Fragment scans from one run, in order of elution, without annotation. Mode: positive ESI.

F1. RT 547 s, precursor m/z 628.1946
355.070 = 999; 299.060 = 513; 359.028 = 313; 285.010 = 259; 356.069 = 259; 223.065 = 240; 266.139 = 209; 225.041 = 186
226.045 = 150; 303.019 = 144; 360.028 = 140; 357.063 = 133; 266.998 = 126; 281.051 = 121; 429.088 = 119; 300.064 = 112
286.007 = 97; 371.100 = 93; 341.016 = 76; 224.066 = 71; 358.065 = 69; 268.986 = 69; 463.304 = 65; 227.037 = 64
297.077 = 51; 570.378 = 51; 431.086 = 48; 301.057 = 43; 625.402 = 42; 287.009 = 40; 342.019 = 40; 624.635 = 39
248.131 = 38; 284.149 = 36; 282.053 = 35; 373.084 = 35

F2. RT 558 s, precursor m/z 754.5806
274.254 = 999; 257.227 = 864; 413.269 = 719; 275.235 = 660; 292.264 = 598; 414.269 = 491; 245.226 = 463; 184.074 = 458
556.506 = 406; 290.248 = 339; 364.323 = 242; 300.294 = 227; 415.276 = 225; 365.133 = 211; 557.517 = 193; 576.502 = 163
350.294 = 155; 278.248 = 152; 575.528 = 150; 259.247 = 147; 574.522 = 143; 364.358 = 136; 247.242 = 136; 615.497 = 132
246.234 = 128; 752.539 = 127; 276.238 = 123; 380.317 = 123; 191.183 = 119; 301.295 = 119; 301.138 = 118; 415.353 = 115
194.195 = 106; 277.217 = 105; 558.519 = 102; 282.279 = 95

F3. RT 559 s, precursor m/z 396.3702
199.146 = 999; 396.370 = 655; 255.207 = 574; 213.163 = 559; 173.133 = 459; 185.132 = 393; 301.289 = 380; 241.192 = 345
283.240 = 315; 227.182 = 249; 171.116 = 234; 214.170 = 220; 203.176 = 206; 275.276 = 189; 340.312 = 188; 339.302 = 161
215.173 = 156; 298.260 = 154; 187.156 = 153; 229.188 = 153; 200.153 = 151; 191.182 = 143; 287.272 = 142; 177.158 = 140
353.323 = 138; 327.299 = 132; 247.242 = 121; 297.263 = 121; 242.195 = 113; 256.217 = 110; 201.163 = 106; 379.314 = 105
394.317 = 105; 228.181 = 104; 189.164 = 91; 207.209 = 86

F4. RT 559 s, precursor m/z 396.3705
199.148 = 999; 187.148 = 472; 173.137 = 457; 396.369 = 416; 185.135 = 412; 215.177 = 405; 255.211 = 319; 241.194 = 270
213.168 = 248; 201.163 = 236; 301.288 = 203; 227.179 = 192; 275.270 = 190; 190.169 = 180; 214.166 = 174; 231.206 = 162
189.168 = 156; 242.198 = 155; 327.303 = 154; 289.158 = 145; 234.231 = 137; 315.306 = 131; 325.287 = 124; 191.191 = 121
285.263 = 119; 394.306 = 118; 205.215 = 115; 171.111 = 114; 249.254 = 107; 211.153 = 103; 247.243 = 102; 303.310 = 101
213.205 = 94; 302.285 = 90; 216.178 = 86; 253.196 = 86

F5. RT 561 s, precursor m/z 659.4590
659.464 = 999; 599.440 = 767; 657.441 = 480; 465.329 = 288; 577.456 = 238; 600.445 = 213; 353.207 = 199; 487.310 = 187
602.438 = 169; 381.271 = 150; 372.672 = 139; 547.340 = 139; 269.148 = 129; 313.085 = 128; 656.609 = 126; 657.616 = 124
657.381 = 123; 310.169 = 119; 601.455 = 119; 271.150 = 106; 213.112 = 104; 515.420 = 104; 255.041 = 103; 643.401 = 103
191.075 = 102; 297.136 = 97; 374.157 = 97; 417.260 = 89; 180.071 = 88; 263.276 = 88; 415.266 = 88; 564.507 = 88
223.148 = 87; 354.225 = 86; 370.192 = 85; 467.361 = 85

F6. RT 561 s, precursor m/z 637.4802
269.147 = 999; 353.206 = 787; 289.192 = 742; 637.481 = 430; 465.333 = 371; 423.283 = 369; 335.266 = 360; 553.429 = 343
251.144 = 303; 354.220 = 299; 223.144 = 292; 260.129 = 254; 214.146 = 238; 335.195 = 208; 466.330 = 205; 205.185 = 201
234.107 = 201; 381.288 = 201; 635.493 = 201; 290.186 = 200; 191.111 = 192; 392.275 = 187; 602.446 = 180; 491.338 = 175
189.110 = 170; 303.295 = 170; 354.171 = 168; 407.322 = 168; 423.328 = 168; 441.285 = 168; 252.128 = 163; 308.185 = 163
395.362 = 161; 634.444 = 161; 311.148 = 159; 317.185 = 157

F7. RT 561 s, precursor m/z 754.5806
184.073 = 999; 751.461 = 426; 752.523 = 412; 274.252 = 408; 257.225 = 367; 414.263 = 305; 556.506 = 283; 413.270 = 263
275.237 = 262; 245.230 = 223; 576.504 = 211; 380.312 = 198; 752.465 = 176; 335.251 = 169; 260.124 = 164; 247.128 = 161
347.206 = 156; 735.313 = 154; 693.434 = 152; 751.576 = 152; 365.133 = 151; 711.955 = 143; 613.534 = 142; 506.179 = 139
397.345 = 130; 754.580 = 129; 216.083 = 126; 538.494 = 124; 715.461 = 121; 241.152 = 120; 300.299 = 113; 311.121 = 108
495.403 = 108; 275.202 = 107; 519.339 = 105; 371.255 = 104

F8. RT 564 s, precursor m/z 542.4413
524.431 = 999; 542.447 = 710; 525.429 = 443; 506.426 = 333; 526.492 = 282; 494.426 = 270; 476.415 = 242; 507.342 = 231
213.167 = 214; 512.422 = 205; 539.370 = 202; 180.136 = 198; 539.409 = 186; 540.550 = 182; 442.410 = 174; 540.524 = 174
513.447 = 165; 426.390 = 163; 484.420 = 160; 327.290 = 156; 451.319 = 151; 468.400 = 149; 281.050 = 145; 527.508 = 145
526.444 = 144; 490.396 = 142; 353.253 = 137; 186.077 = 133; 514.372 = 131; 199.089 = 130; 368.090 = 130; 438.392 = 128
210.041 = 126; 366.368 = 126; 525.317 = 123; 539.521 = 123

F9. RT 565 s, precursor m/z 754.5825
184.071 = 999; 257.224 = 723; 275.234 = 614; 751.453 = 514; 292.266 = 507; 275.260 = 396; 752.531 = 361; 274.250 = 347
245.222 = 343; 246.228 = 336; 556.510 = 294; 279.234 = 285; 613.473 = 269; 247.239 = 251; 621.407 = 225; 365.133 = 213
754.583 = 211; 496.333 = 209; 679.455 = 209; 585.488 = 207; 614.533 = 205; 217.207 = 194; 696.475 = 194; 249.170 = 187
311.116 = 187; 719.588 = 187; 293.118 = 185; 301.294 = 183; 588.458 = 180; 279.203 = 176; 314.275 = 176; 364.324 = 176
413.261 = 176; 536.356 = 173; 231.205 = 171; 276.241 = 169

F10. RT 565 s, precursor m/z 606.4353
276.159 = 999; 336.182 = 820; 606.438 = 715; 434.292 = 698; 322.168 = 602; 235.133 = 444; 217.123 = 401; 258.146 = 378
201.128 = 282; 547.274 = 256; 435.288 = 238; 277.161 = 208; 190.122 = 186; 494.310 = 176; 218.123 = 174; 259.157 = 174
337.184 = 161; 604.508 = 158; 236.141 = 149; 604.421 = 145; 436.280 = 143; 382.190 = 133; 245.114 = 117; 588.473 = 116
248.131 = 115; 532.260 = 115; 548.283 = 115; 586.398 = 113; 257.189 = 110; 230.115 = 109; 449.312 = 109; 323.175 = 106
290.143 = 105; 334.206 = 103; 177.125 = 101; 225.091 = 101

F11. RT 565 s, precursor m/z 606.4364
276.159 = 999; 434.289 = 496; 322.165 = 486; 258.148 = 470; 336.180 = 464; 217.125 = 408; 323.169 = 295; 364.176 = 291
606.438 = 238; 190.126 = 179; 382.184 = 169; 337.183 = 165; 494.311 = 149; 277.163 = 146; 235.136 = 131; 435.293 = 115
294.179 = 112; 189.129 = 88; 259.152 = 77; 191.137 = 74; 495.318 = 73; 199.149 = 70; 604.501 = 68; 383.194 = 62
603.398 = 56; 304.159 = 51; 603.576 = 50; 216.138 = 48; 275.277 = 48; 197.148 = 47; 333.175 = 47; 281.152 = 46
177.087 = 45; 218.130 = 45; 604.424 = 44; 406.424 = 43

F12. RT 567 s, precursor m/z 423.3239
423.326 = 999; 406.438 = 68; 407.290 = 65; 241.218 = 59; 197.125 = 56; 213.060 = 52; 256.059 = 52; 268.174 = 49
375.207 = 49; 323.291 = 49; 352.388 = 45; 229.195 = 44; 241.154 = 43; 236.084 = 43; 319.308 = 42; 299.241 = 41
267.173 = 38; 259.240 = 38; 411.345 = 38; 381.326 = 37; 391.337 = 37; 295.023 = 37; 236.157 = 36; 284.118 = 34
363.311 = 29; 244.128 = 27; 402.668 = 15

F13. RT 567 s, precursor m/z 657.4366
657.435 = 999; 292.149 = 377; 331.093 = 282; 275.199 = 278; 655.488 = 242; 655.536 = 234; 345.091 = 226; 655.429 = 220
266.165 = 216; 391.263 = 215; 247.096 = 199; 482.382 = 195; 181.102 = 193; 255.154 = 193; 641.561 = 191; 246.146 = 187
263.243 = 187; 325.153 = 187; 299.280 = 185; 250.128 = 178; 464.280 = 178; 595.454 = 178; 349.103 = 176; 386.966 = 174
508.503 = 174; 205.126 = 172; 229.008 = 172; 465.326 = 172; 270.105 = 170; 334.148 = 170; 337.137 = 170; 411.360 = 170
239.143 = 168; 274.149 = 162; 313.276 = 162; 639.455 = 162

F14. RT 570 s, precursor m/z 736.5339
736.535 = 999; 554.513 = 59; 719.519 = 58; 282.280 = 35; 720.512 = 30; 579.359 = 24; 184.075 = 22; 593.385 = 19
734.467 = 19; 576.278 = 18; 575.271 = 17; 734.538 = 16; 555.515 = 16; 537.505 = 15; 733.541 = 14; 300.291 = 13
575.504 = 12; 327.073 = 12; 547.295 = 11; 515.241 = 11; 701.551 = 11; 291.163 = 11; 467.228 = 10; 453.217 = 10
205.166 = 10; 265.246 = 9; 323.193 = 9; 600.184 = 9; 288.159 = 9; 597.489 = 9; 721.537 = 9; 732.517 = 9
284.287 = 9; 572.397 = 9; 734.359 = 9; 573.388 = 9

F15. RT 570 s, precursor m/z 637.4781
381.276 = 999; 269.145 = 904; 223.144 = 568; 423.284 = 502; 637.474 = 410; 577.455 = 398; 311.159 = 391; 441.291 = 352
251.140 = 304; 307.201 = 293; 177.056 = 290; 553.421 = 247; 493.399 = 228; 465.330 = 217; 205.136 = 200; 424.297 = 196
555.430 = 190; 395.293 = 186; 363.261 = 181; 353.203 = 171; 466.339 = 171; 270.157 = 167; 382.280 = 147; 635.399 = 147
554.426 = 146; 275.124 = 145; 579.471 = 141; 212.151 = 124; 329.172 = 121; 312.154 = 117; 335.262 = 110; 354.301 = 109
221.214 = 105; 336.190 = 104; 379.236 = 103; 227.102 = 101

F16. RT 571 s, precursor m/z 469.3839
469.384 = 999; 466.500 = 57; 228.182 = 40; 213.071 = 39; 413.340 = 37; 431.256 = 37; 259.242 = 36; 356.235 = 33
197.097 = 32; 337.156 = 32; 283.234 = 31; 379.335 = 31; 417.366 = 30; 454.387 = 30; 467.507 = 29; 417.160 = 28
189.150 = 27; 187.165 = 26; 412.317 = 24; 449.341 = 24; 467.315 = 23; 359.293 = 22; 367.802 = 22; 466.109 = 22
454.841 = 20; 467.356 = 20; 441.219 = 19; 441.677 = 18; 435.419 = 16; 292.160 = 13

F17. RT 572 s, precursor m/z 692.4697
692.469 = 999; 632.447 = 461; 633.453 = 389; 262.252 = 364; 610.468 = 321; 537.491 = 171; 690.601 = 166; 339.162 = 155
520.313 = 129; 690.526 = 123; 321.147 = 122; 518.493 = 121; 201.167 = 116; 211.058 = 113; 552.521 = 111; 223.135 = 110
467.338 = 107; 313.273 = 104; 217.101 = 102; 282.278 = 102; 634.482 = 100; 381.129 = 97; 539.488 = 95; 474.353 = 94
530.444 = 94; 530.525 = 94; 549.501 = 94; 676.610 = 92; 542.461 = 91; 311.235 = 89; 362.192 = 89; 541.462 = 87
611.464 = 86; 191.101 = 85; 538.490 = 84; 577.502 = 81

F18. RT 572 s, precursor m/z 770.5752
290.248 = 999; 184.073 = 384; 308.259 = 370; 590.513 = 267; 278.249 = 243; 392.352 = 226; 291.235 = 208; 572.507 = 197
300.291 = 190; 376.325 = 140; 591.512 = 119; 273.218 = 112; 573.498 = 102; 261.222 = 96; 309.261 = 95; 393.352 = 79
233.231 = 72; 597.480 = 72; 342.304 = 63; 282.274 = 61; 433.223 = 60; 292.241 = 59; 768.490 = 59; 577.452 = 56
255.210 = 56; 613.511 = 54; 279.248 = 53; 705.506 = 51; 592.527 = 48; 628.541 = 47; 301.294 = 46; 292.261 = 46
598.516 = 46; 554.490 = 46; 249.294 = 44; 768.556 = 43

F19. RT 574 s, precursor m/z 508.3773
508.376 = 999; 475.458 = 138; 363.328 = 108; 178.137 = 54; 391.319 = 52; 305.250 = 47; 505.350 = 45; 364.328 = 43
230.207 = 40; 250.261 = 36; 387.361 = 36; 275.279 = 33; 448.353 = 32; 506.456 = 32; 445.356 = 32; 205.115 = 31
252.275 = 29; 204.192 = 29; 228.136 = 29; 322.316 = 29; 229.082 = 28; 447.396 = 28; 414.818 = 28; 243.132 = 26
393.076 = 26; 490.487 = 26; 373.283 = 25; 476.485 = 25; 489.484 = 25; 317.235 = 25; 317.286 = 25; 292.202 = 24
417.372 = 24; 476.467 = 23; 446.454 = 23; 448.323 = 22

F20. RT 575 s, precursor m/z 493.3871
363.323 = 999; 415.356 = 612; 307.107 = 513; 321.318 = 494; 491.361 = 441; 303.231 = 433; 490.465 = 430; 405.218 = 365
247.172 = 361; 213.170 = 338; 477.309 = 331; 491.204 = 327; 200.106 = 323; 211.092 = 315; 215.175 = 312; 358.307 = 304
239.140 = 296; 283.206 = 296; 465.324 = 281; 346.320 = 277; 428.367 = 277; 373.307 = 274; 463.335 = 274; 305.244 = 270
229.195 = 266; 461.335 = 266; 193.082 = 262; 209.153 = 262; 418.330 = 255; 398.355 = 247; 447.430 = 247; 383.317 = 243
165.092 = 239; 389.373 = 239; 199.142 = 236; 287.236 = 236

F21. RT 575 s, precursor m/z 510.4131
508.379 = 999; 363.327 = 553; 321.317 = 237; 508.497 = 215; 255.207 = 175; 352.416 = 161; 433.387 = 137; 287.201 = 135
447.383 = 129; 301.292 = 126; 333.063 = 123; 195.104 = 122; 449.437 = 121; 285.104 = 118; 364.327 = 116; 415.358 = 116
223.165 = 115; 203.186 = 114; 480.413 = 102; 507.527 = 100; 207.208 = 99; 326.995 = 99; 253.097 = 91; 315.258 = 91
469.361 = 91; 234.234 = 87; 185.080 = 85; 359.295 = 85; 452.340 = 85; 494.424 = 85; 388.375 = 83; 429.376 = 83
235.130 = 79; 261.180 = 79; 317.314 = 78; 449.468 = 78

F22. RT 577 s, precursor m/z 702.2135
355.070 = 999; 359.029 = 703; 299.062 = 566; 356.071 = 425; 285.010 = 421; 223.063 = 394; 225.044 = 225; 357.066 = 223
341.017 = 221; 429.089 = 218; 360.031 = 199; 281.052 = 165; 373.084 = 164; 300.061 = 144; 301.059 = 119; 361.025 = 114
371.098 = 112; 430.086 = 107; 224.065 = 102; 287.009 = 80; 286.009 = 73; 343.012 = 70; 431.085 = 70; 282.054 = 69
267.000 = 64; 268.986 = 61; 358.070 = 59; 268.000 = 56; 374.083 = 56; 227.023 = 53; 239.098 = 52; 226.042 = 51
371.230 = 49; 563.512 = 49; 342.013 = 46; 283.055 = 43

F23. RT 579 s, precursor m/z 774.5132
774.513 = 999; 184.074 = 640; 714.490 = 190; 772.491 = 132; 334.162 = 112; 715.497 = 93; 712.476 = 51; 295.117 = 49
602.360 = 41; 260.167 = 41; 352.179 = 39; 317.247 = 38; 675.497 = 38; 290.162 = 37; 185.075 = 37; 654.473 = 35
758.567 = 35; 519.290 = 34; 576.524 = 34; 563.393 = 31; 593.265 = 31; 279.127 = 30; 267.089 = 30; 296.123 = 29
696.493 = 29; 269.084 = 28; 314.182 = 28; 331.209 = 27; 380.173 = 26; 663.401 = 26; 298.127 = 26; 712.155 = 26
452.394 = 25; 339.147 = 25; 231.167 = 25; 187.150 = 25

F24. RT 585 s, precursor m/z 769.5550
334.166 = 999; 352.175 = 850; 288.157 = 472; 184.072 = 290; 421.258 = 281; 332.149 = 261; 335.168 = 261; 353.185 = 235
519.346 = 227; 486.350 = 202; 316.145 = 189; 270.144 = 180; 306.176 = 180; 430.297 = 136; 605.393 = 125; 767.592 = 125
606.406 = 123; 578.537 = 120; 585.437 = 116; 337.275 = 115; 712.494 = 113; 766.493 = 111; 408.245 = 109; 180.161 = 108
450.243 = 108; 351.168 = 103; 538.509 = 103; 327.285 = 99; 767.640 = 99; 246.091 = 98; 208.094 = 96; 229.023 = 96
295.162 = 96; 409.232 = 96; 421.356 = 95; 427.138 = 95

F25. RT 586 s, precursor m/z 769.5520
334.164 = 999; 184.073 = 494; 352.175 = 384; 332.161 = 336; 335.171 = 296; 305.157 = 220; 605.406 = 203; 430.289 = 194
353.184 = 185; 379.237 = 180; 477.309 = 178; 389.201 = 154; 538.369 = 144; 421.257 = 141; 338.221 = 135; 288.161 = 130
534.209 = 129; 419.139 = 125; 316.208 = 122; 597.492 = 122; 580.373 = 119; 279.175 = 115; 337.274 = 114; 229.055 = 109
658.278 = 109; 462.286 = 108; 286.142 = 107; 394.181 = 102; 267.081 = 101; 415.217 = 98; 537.484 = 98; 604.411 = 97
486.367 = 95; 650.493 = 95; 242.139 = 94; 477.157 = 94

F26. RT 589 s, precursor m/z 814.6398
634.580 = 999; 635.579 = 517; 184.073 = 334; 652.588 = 146; 278.248 = 141; 261.224 = 114; 356.351 = 93; 296.258 = 90
314.270 = 90; 260.235 = 81; 653.589 = 80; 616.563 = 75; 636.585 = 56; 617.590 = 53; 243.211 = 52; 811.561 = 51
344.147 = 50; 812.576 = 47; 586.551 = 47; 380.173 = 41; 185.080 = 41; 186.078 = 37; 313.266 = 36; 357.363 = 35
485.059 = 35; 654.603 = 35; 208.221 = 34; 590.508 = 34; 389.243 = 33; 599.548 = 33; 427.345 = 32; 362.184 = 31
398.179 = 31; 754.463 = 30; 279.230 = 30; 297.089 = 29

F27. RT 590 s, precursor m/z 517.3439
363.174 = 999; 307.110 = 682; 251.045 = 345; 364.171 = 228; 308.115 = 227; 271.188 = 71; 252.064 = 67; 419.238 = 64
197.121 = 59; 334.173 = 52; 407.238 = 51; 188.042 = 47; 181.100 = 46; 303.016 = 46; 497.970 = 46; 185.142 = 44
175.014 = 43; 310.108 = 43; 241.069 = 43; 191.145 = 41; 245.157 = 39; 417.342 = 39; 210.140 = 38; 515.357 = 38
175.148 = 37; 222.141 = 37; 496.271 = 37; 227.155 = 36; 341.323 = 36; 366.408 = 35; 459.347 = 35; 365.323 = 34
437.334 = 34; 341.361 = 33; 293.085 = 32; 253.197 = 29

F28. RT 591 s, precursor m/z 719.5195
264.271 = 999; 719.511 = 990; 593.380 = 615; 575.499 = 392; 576.508 = 248; 453.220 = 230; 579.357 = 225; 594.371 = 210
717.487 = 194; 208.205 = 189; 252.270 = 185; 580.365 = 160; 520.501 = 144; 717.538 = 132; 577.511 = 129; 413.256 = 119
263.251 = 109; 175.153 = 104; 519.492 = 97; 637.463 = 95; 313.287 = 93; 314.274 = 91; 467.239 = 89; 239.147 = 88
295.159 = 87; 549.482 = 86; 599.501 = 86; 573.493 = 83; 277.223 = 80; 611.357 = 80; 239.244 = 78; 603.529 = 78
221.041 = 78; 297.270 = 78; 321.142 = 78; 265.267 = 75

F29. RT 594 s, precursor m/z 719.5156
719.515 = 999; 593.377 = 808; 575.503 = 579; 453.215 = 540; 579.357 = 459; 594.375 = 386; 467.235 = 366; 327.081 = 288
454.215 = 189; 195.002 = 158; 717.484 = 151; 563.508 = 137; 580.361 = 136; 573.477 = 128; 283.271 = 121; 576.503 = 121
265.274 = 116; 406.424 = 116; 687.590 = 112; 437.377 = 107; 577.510 = 105; 537.539 = 104; 697.461 = 102; 245.234 = 99
524.469 = 98; 215.185 = 97; 603.315 = 97; 221.047 = 95; 321.140 = 93; 198.054 = 92; 716.554 = 92; 579.536 = 91
581.492 = 86; 235.113 = 85; 282.291 = 84; 539.518 = 84

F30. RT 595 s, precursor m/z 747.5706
747.582 = 999; 745.559 = 407; 744.526 = 117; 195.003 = 113; 184.077 = 102; 563.513 = 101; 575.509 = 100; 523.322 = 94
703.662 = 94; 745.500 = 93; 635.450 = 91; 577.527 = 90; 241.067 = 83; 403.283 = 70; 342.928 = 70; 743.524 = 69
589.510 = 67; 295.084 = 66; 301.312 = 65; 712.497 = 65; 380.110 = 64; 551.504 = 64; 186.075 = 62; 447.247 = 62
733.536 = 61; 591.439 = 60; 471.331 = 60; 521.306 = 60; 408.242 = 59; 187.146 = 57; 289.299 = 56; 577.378 = 56
428.283 = 55; 341.271 = 55; 633.428 = 55; 377.181 = 54

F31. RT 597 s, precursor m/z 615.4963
615.493 = 999; 221.079 = 444; 403.362 = 291; 219.206 = 274; 185.129 = 272; 399.356 = 228; 213.140 = 213; 233.224 = 210
507.298 = 192; 331.226 = 190; 359.325 = 187; 300.150 = 182; 384.335 = 180; 598.515 = 178; 514.401 = 168; 235.095 = 167
403.968 = 167; 299.071 = 164; 239.099 = 162; 285.161 = 160; 278.146 = 157; 259.221 = 152; 448.317 = 150; 597.483 = 150
286.259 = 149; 203.174 = 144; 213.085 = 142; 313.281 = 142; 263.165 = 140; 291.244 = 140; 346.320 = 139; 365.297 = 139
175.152 = 137; 227.179 = 137; 269.014 = 137; 363.996 = 135

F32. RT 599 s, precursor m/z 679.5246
335.197 = 999; 391.260 = 735; 677.497 = 412; 595.466 = 377; 465.333 = 356; 336.202 = 351; 409.274 = 271; 521.387 = 238
184.071 = 202; 392.263 = 194; 279.129 = 183; 677.380 = 172; 437.336 = 167; 622.411 = 148; 677.555 = 142; 563.503 = 135
484.337 = 123; 307.198 = 117; 483.330 = 117; 234.108 = 112; 551.326 = 107; 259.171 = 101; 353.204 = 99; 191.182 = 98
565.503 = 98; 585.495 = 98; 336.282 = 96; 362.276 = 94; 476.364 = 93; 264.283 = 92; 337.194 = 92; 607.385 = 92
377.255 = 90; 533.135 = 90; 647.623 = 90; 260.174 = 87

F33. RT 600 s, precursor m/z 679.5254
335.197 = 999; 465.334 = 633; 391.264 = 362; 336.198 = 244; 595.471 = 180; 438.334 = 170; 677.505 = 155; 237.089 = 130
677.364 = 121; 679.535 = 116; 563.514 = 111; 409.262 = 109; 392.260 = 100; 285.130 = 97; 199.127 = 94; 251.137 = 93
596.472 = 90; 677.404 = 90; 279.130 = 87; 363.289 = 87; 676.668 = 84; 249.114 = 82; 676.624 = 81; 567.388 = 81
240.226 = 79; 642.389 = 79; 175.147 = 78; 205.134 = 75; 335.270 = 75; 676.548 = 75; 233.099 = 73; 307.194 = 73
485.363 = 72; 614.251 = 69; 551.332 = 69; 648.517 = 69

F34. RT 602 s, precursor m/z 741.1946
299.060 = 999; 239.057 = 891; 551.501 = 659; 359.027 = 381; 239.093 = 332; 262.255 = 286; 341.019 = 286; 355.070 = 261
195.062 = 202; 344.980 = 188; 300.057 = 185; 601.525 = 166; 281.048 = 154; 739.520 = 151; 241.077 = 150; 352.321 = 150
418.032 = 141; 415.032 = 140; 294.284 = 139; 225.040 = 135; 277.276 = 133; 221.045 = 131; 342.026 = 129; 273.262 = 128
360.035 = 117; 187.148 = 113; 319.212 = 112; 429.108 = 108; 720.570 = 104; 197.078 = 102; 720.519 = 100; 203.104 = 100
430.078 = 97; 223.068 = 90; 352.211 = 90; 453.248 = 90

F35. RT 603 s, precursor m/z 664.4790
664.478 = 999; 552.352 = 539; 396.236 = 224; 440.224 = 224; 662.463 = 187; 441.236 = 160; 662.503 = 149; 262.153 = 143
554.358 = 138; 380.217 = 137; 553.347 = 125; 661.482 = 124; 496.273 = 108; 649.646 = 103; 300.142 = 101; 278.184 = 99
563.508 = 99; 189.056 = 96; 429.370 = 95; 508.377 = 94; 329.295 = 91; 405.353 = 88; 576.377 = 84; 662.639 = 84
278.148 = 83; 300.275 = 83; 282.287 = 82; 535.283 = 82; 309.253 = 81; 249.162 = 80; 191.148 = 78; 418.339 = 78
602.494 = 77; 269.241 = 76; 273.151 = 75; 551.334 = 75

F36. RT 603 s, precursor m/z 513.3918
235.094 = 999; 236.096 = 179; 481.369 = 153; 513.395 = 127; 228.232 = 65; 395.290 = 42; 252.243 = 40; 482.380 = 35
415.345 = 33; 511.517 = 33; 381.428 = 32; 197.078 = 31; 475.349 = 31; 221.136 = 28; 241.862 = 28; 191.144 = 27
249.168 = 25; 483.362 = 25; 456.386 = 24; 298.199 = 23; 373.268 = 23; 480.349 = 23; 343.278 = 22; 481.467 = 22

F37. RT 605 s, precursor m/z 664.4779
664.478 = 999; 552.352 = 798; 553.351 = 331; 662.496 = 295; 554.351 = 205; 440.228 = 183; 278.135 = 165; 550.379 = 131
380.208 = 117; 495.266 = 109; 493.333 = 106; 492.336 = 94; 324.143 = 90; 382.205 = 80; 411.364 = 79; 441.240 = 78
439.385 = 78; 326.281 = 76; 242.114 = 76; 227.172 = 75; 563.514 = 75; 261.133 = 72; 218.199 = 70; 290.219 = 70
661.487 = 68; 277.148 = 68; 234.151 = 66; 510.350 = 65; 316.190 = 61; 189.071 = 60; 341.314 = 56; 282.113 = 56
446.326 = 56; 534.505 = 54; 207.178 = 54; 418.253 = 54

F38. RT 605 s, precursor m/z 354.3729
354.375 = 999; 204.141 = 86; 263.074 = 84; 219.026 = 74; 298.213 = 70; 352.351 = 45

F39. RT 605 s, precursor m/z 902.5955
902.596 = 999; 623.245 = 604; 624.249 = 261; 605.239 = 159; 900.572 = 72; 369.155 = 71; 309.134 = 70; 625.259 = 69
481.283 = 62; 531.414 = 61; 839.586 = 57; 351.139 = 56; 873.533 = 56; 595.267 = 55; 842.576 = 54; 307.093 = 53
503.247 = 51; 275.898 = 50; 171.112 = 49; 606.237 = 49; 284.942 = 49; 406.183 = 48; 573.225 = 48; 622.237 = 48
467.209 = 47; 563.230 = 47; 571.315 = 47; 593.283 = 47; 592.256 = 46; 381.270 = 45; 486.207 = 45; 648.386 = 44
331.138 = 43; 254.194 = 43; 289.149 = 42; 305.976 = 41

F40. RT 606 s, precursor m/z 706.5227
706.529 = 999; 594.400 = 539; 482.271 = 169; 550.404 = 151; 595.411 = 148; 483.274 = 135; 464.267 = 129; 299.257 = 121
418.264 = 115; 436.275 = 106; 564.502 = 106; 563.501 = 101; 589.520 = 98; 551.525 = 96; 590.521 = 95; 446.278 = 94
283.283 = 91; 552.502 = 82; 537.492 = 78; 438.291 = 78; 184.077 = 73; 262.143 = 68; 263.172 = 68; 191.111 = 65
645.478 = 63; 306.147 = 62; 355.066 = 62; 301.296 = 61; 337.232 = 59; 577.401 = 58; 558.338 = 57; 704.464 = 57
334.129 = 56; 538.491 = 56; 301.206 = 55; 704.524 = 55

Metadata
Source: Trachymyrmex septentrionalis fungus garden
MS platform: maXis
This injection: method: C18 reversed phase, ESI, maXis Q-TOF; material: fungus garden; extract: dichloromethane/methanol
Title: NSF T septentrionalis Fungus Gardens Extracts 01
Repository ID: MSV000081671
